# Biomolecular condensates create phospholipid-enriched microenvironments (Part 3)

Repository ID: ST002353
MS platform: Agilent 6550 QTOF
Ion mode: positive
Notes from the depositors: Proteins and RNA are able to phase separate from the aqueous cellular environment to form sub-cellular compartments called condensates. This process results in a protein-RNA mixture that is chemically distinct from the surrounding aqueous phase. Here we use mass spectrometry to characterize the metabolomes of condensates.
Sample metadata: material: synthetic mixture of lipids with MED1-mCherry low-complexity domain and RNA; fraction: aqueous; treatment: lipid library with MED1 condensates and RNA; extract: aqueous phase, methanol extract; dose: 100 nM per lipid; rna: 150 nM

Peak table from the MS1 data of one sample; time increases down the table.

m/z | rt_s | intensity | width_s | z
317.057 | 613 | 1.3e4 | 13 | -
343.224 | 613 | 1.3e4 | 11 | -
367.224 | 613 | 1.3e4 | 13 | -
263.234 | 613 | 1.2e4 | 15 | -
213.194 | 614 | 2.4e4 | 9 | -
219.138 | 614 | 1.9e4 | 35 | -
212.119 | 614 | 1.7e4 | 6 | -
246.243 | 614 | 1.5e4 | 6 | -
249.074 | 615 | 2.0e4 | 9 | -
143.081 | 615 | 1.4e4 | 12 | -
309.045 | 615 | 1.2e4 | 4 | -
342.015 | 615 | 1.1e4 | 6 | -
116.071 | 616 | 4.9e4 | 9 | -
167.154 | 616 | 3.6e4 | 13 | -
141.066 | 616 | 2.2e4 | 10 | -
507.153 | 616 | 1.2e4 | 4 | -
343.265 | 616 | 1.1e4 | 6 | -
257.933 | 617 | 4.5e4 | 20 | -
145.097 | 617 | 1.2e4 | 5 | -
291.266 | 617 | 8.8e3 | 6 | -
170.093 | 618 | 3.1e4 | 10 | -
342.265 | 618 | 2.3e4 | 9 | -
467.303 | 618 | 1.2e4 | 8 | -
199.178 | 619 | 2.0e4 | 7 | -
456.080 | 619 | 1.5e4 | 8 | -
268.182 | 619 | 1.4e4 | 7 | -
585.225 | 619 | 1.3e4 | 6 | -
182.190 | 621 | 3.3e4 | 9 | -
281.222 | 621 | 2.3e4 | 8 | -
371.076 | 621 | 1.6e4 | 7 | -
825.088 | 621 | 1.4e4 | 5 | -
372.245 | 621 | 9.3e3 | 5 | -
153.139 | 622 | 3.8e4 | 12 | -
422.327 | 622 | 1.5e4 | 6 | -
229.155 | 622 | 1.3e4 | 6 | -
406.332 | 622 | 1.2e4 | 6 | -
916.569 | 622 | 1.1e4 | 7 | -
327.206 | 622 | 1.1e4 | 7 | -
185.165 | 623 | 4.5e4 | 8 | -
504.320 | 623 | 4.5e4 | 8 | 2
222.148 | 623 | 4.2e4 | 9 | -
157.170 | 623 | 1.5e4 | 4 | -
149.010 | 624 | 3.9e4 | 10 | -
369.384 | 624 | 3.8e4 | 10 | 1
184.047 | 624 | 3.6e4 | 6 | -
171.149 | 624 | 3.3e4 | 6 | -
256.300 | 624 | 2.8e4 | 8 | -
990.605 | 624 | 2.4e4 | 9 | 1
185.092 | 624 | 1.8e4 | 4 | -
899.248 | 624 | 1.7e4 | 6 | -
921.219 | 624 | 1.5e4 | 4 | -
266.220 | 624 | 1.3e4 | 4 | -
366.322 | 624 | 1.0e4 | 5 | -
253.191 | 625 | 3.1e4 | 6 | -
196.134 | 625 | 2.8e4 | 5 | -
254.223 | 625 | 2.0e4 | 6 | -
116.107 | 625 | 1.7e4 | 6 | -
621.174 | 625 | 1.4e4 | 5 | -
193.134 | 625 | 1.3e4 | 5 | -
142.035 | 625 | 1.2e4 | 4 | -
211.188 | 626 | 2.6e4 | 10 | -
316.213 | 626 | 2.5e4 | 6 | -
180.138 | 626 | 2.4e4 | 10 | -
240.209 | 626 | 2.2e4 | 8 | -
280.238 | 626 | 2.0e4 | 10 | -
475.302 | 626 | 1.5e4 | 5 | -
228.269 | 626 | 1.5e4 | 4 | -
239.212 | 627 | 5.2e4 | 11 | -
111.092 | 627 | 4.0e4 | 7 | -
728.233 | 627 | 3.4e4 | 6 | -
436.142 | 627 | 2.4e4 | 5 | -
225.196 | 627 | 2.1e4 | 12 | -
157.133 | 627 | 2.0e4 | 5 | -
97.076 | 627 | 1.8e4 | 5 | -
367.167 | 627 | 1.1e4 | 4 | -
725.256 | 628 | 4.6e4 | 7 | 1
115.123 | 628 | 3.1e4 | 13 | -
212.177 | 628 | 2.8e4 | 10 | -
784.303 | 628 | 2.6e4 | 6 | -
102.127 | 628 | 2.5e4 | 5 | -
374.116 | 628 | 2.4e4 | 6 | -
104.071 | 628 | 2.0e4 | 11 | -
1032.628 | 628 | 1.4e4 | 4 | -
166.108 | 629 | 2.2e4 | 10 | -
1113.473 | 630 | 4.5e4 | 8 | 1
220.046 | 630 | 4.3e4 | 7 | -
179.020 | 630 | 2.9e4 | 8 | -
249.074 | 630 | 2.2e4 | 5 | -
208.046 | 630 | 2.0e4 | 8 | -
129.102 | 632 | 1.3e4 | 8 | -
399.071 | 633 | 1.9e4 | 11 | -
187.072 | 634 | 3.6e4 | 8 | -
337.899 | 635 | 2.8e4 | 5 | -
176.140 | 635 | 2.4e4 | 10 | -
379.183 | 636 | 3.9e4 | 9 | -
412.282 | 636 | 3.1e4 | 11 | -
283.202 | 636 | 2.1e4 | 10 | -
324.276 | 637 | 2.5e4 | 5 | -
461.359 | 637 | 2.0e4 | 9 | -
196.170 | 638 | 1.5e4 | 5 | -
150.113 | 639 | 3.3e4 | 5 | -
526.333 | 639 | 3.2e4 | 6 | -
390.083 | 639 | 2.0e4 | 4 | -
1283.210 | 641 | 4.5e4 | 8 | -
371.075 | 641 | 4.5e4 | 23 | -
189.087 | 641 | 4.3e4 | 16 | -
335.038 | 641 | 2.8e4 | 5 | -
166.026 | 642 | 5.0e4 | 8 | -
548.347 | 663 | 3.7e4 | 11 | 2
310.260 | 665 | 2.0e4 | 8 | -
1122.684 | 670 | 1.6e4 | 9 | -
279.207 | 670 | 1.4e4 | 8 | -
176.139 | 672 | 2.7e4 | 24 | -
158.154 | 678 | 1.6e4 | 31 | -
593.377 | 681 | 2.9e4 | 16 | -
191.103 | 682 | 3.8e4 | 10 | -
60.044 | 684 | 1.6e4 | 155 | -
473.265 | 691 | 1.8e4 | 151 | -
243.184 | 691 | 1.4e4 | 8 | -
208.047 | 693 | 2.7e4 | 16 | -
179.020 | 694 | 1.7e4 | 11 | -
353.156 | 694 | 1.1e4 | 21 | -
144.102 | 695 | 1.4e4 | 8 | -
236.097 | 697 | 1.1e4 | 14 | -
143.082 | 702 | 2.2e4 | 200 | -
278.194 | 704 | 2.2e4 | 62 | -
215.151 | 705 | 3.0e4 | 13 | -
370.163 | 706 | 2.8e4 | 11 | -
922.010 | 710 | 1.0e4 | 26 | -
279.206 | 711 | 1.6e4 | 125 | -
173.092 | 717 | 3.1e4 | 145 | -
412.281 | 717 | 2.1e4 | 140 | -
247.167 | 719 | 2.0e4 | 39 | -
461.359 | 720 | 1.5e4 | 137 | -
353.156 | 722 | 9.7e3 | 12 | -
159.076 | 723 | 1.9e4 | 16 | -
379.183 | 723 | 1.5e4 | 58 | -
102.055 | 724 | 2.3e4 | 11 | -
131.082 | 725 | 2.0e4 | 23 | -
371.253 | 725 | 1.7e4 | 150 | -
367.094 | 731 | 4.2e4 | 133 | -
186.088 | 731 | 1.4e4 | 13 | -
201.135 | 732 | 2.3e4 | 12 | -
316.083 | 732 | 1.4e4 | 99 | -
201.088 | 732 | 1.1e4 | 19 | -
335.233 | 733 | 4.8e4 | 179 | 1
459.629 | 733 | 1.1e4 | 8 | -
146.117 | 734 | 2.8e4 | 12 | -
282.229 | 736 | 3.0e4 | 13 | -
183.149 | 736 | 2.5e4 | 14 | -
370.243 | 738 | 4.0e4 | 162 | -
915.227 | 741 | 9.9e3 | 17 | -
161.095 | 742 | 1.2e4 | 23 | -
201.088 | 742 | 9.9e3 | 7 | -
291.266 | 744 | 1.1e4 | 92 | -
474.303 | 745 | 1.2e4 | 10 | -
213.159 | 746 | 2.0e4 | 10 | -
185.139 | 749 | 1.7e4 | 16 | -
353.235 | 755 | 1.4e4 | 121 | -
263.236 | 755 | 1.2e4 | 86 | -
420.332 | 755 | 1.1e4 | 31 | -
724.954 | 756 | 3.4e4 | 17 | 2
278.192 | 757 | 1.7e4 | 142 | -
724.452 | 759 | 4.4e4 | 18 | -
138.091 | 759 | 1.2e4 | 92 | -
384.257 | 762 | 3.1e4 | 176 | -
161.096 | 764 | 1.0e4 | 20 | -
746.465 | 767 | 2.8e4 | 19 | 2
922.010 | 767 | 1.1e4 | 54 | -
170.118 | 770 | 1.3e4 | 8 | -
420.332 | 770 | 1.1e4 | 13 | -
171.124 | 771 | 4.6e4 | 12 | -
269.199 | 771 | 1.2e4 | 4 | -
309.206 | 777 | 1.1e4 | 34 | -
209.190 | 778 | 1.0e4 | 18 | -
768.478 | 779 | 1.8e4 | 16 | 2
252.240 | 779 | 1.1e4 | 72 | -
209.153 | 787 | 9.7e3 | 8 | -
420.332 | 792 | 1.2e4 | 8 | -
309.206 | 795 | 1.2e4 | 8 | -
241.168 | 804 | 1.8e4 | 7 | -
142.086 | 805 | 1.9e4 | 7 | -
309.206 | 810 | 1.3e4 | 8 | -
263.235 | 812 | 1.1e4 | 7 | -
131.081 | 818 | 1.3e4 | 13 | -
203.105 | 822 | 2.1e4 | 288 | -
106.086 | 822 | 1.8e4 | 8 | -
323.135 | 824 | 3.0e4 | 322 | -
369.048 | 835 | 1.7e4 | 16 | -
403.065 | 836 | 1.7e4 | 16 | -
449.147 | 846 | 3.4e4 | 26 | -
98.071 | 849 | 1.2e4 | 13 | -
42.032 | 850 | 3.5e4 | 23 | -
449.277 | 850 | 2.1e4 | 23 | -
279.160 | 850 | 1.7e4 | 192 | -
555.318 | 850 | 1.5e4 | 20 | -
279.205 | 850 | 1.2e4 | 22 | -
494.335 | 850 | 1.0e4 | 8 | -
331.045 | 850 | 9.6e3 | 17 | -
365.255 | 851 | 4.8e4 | 25 | 1
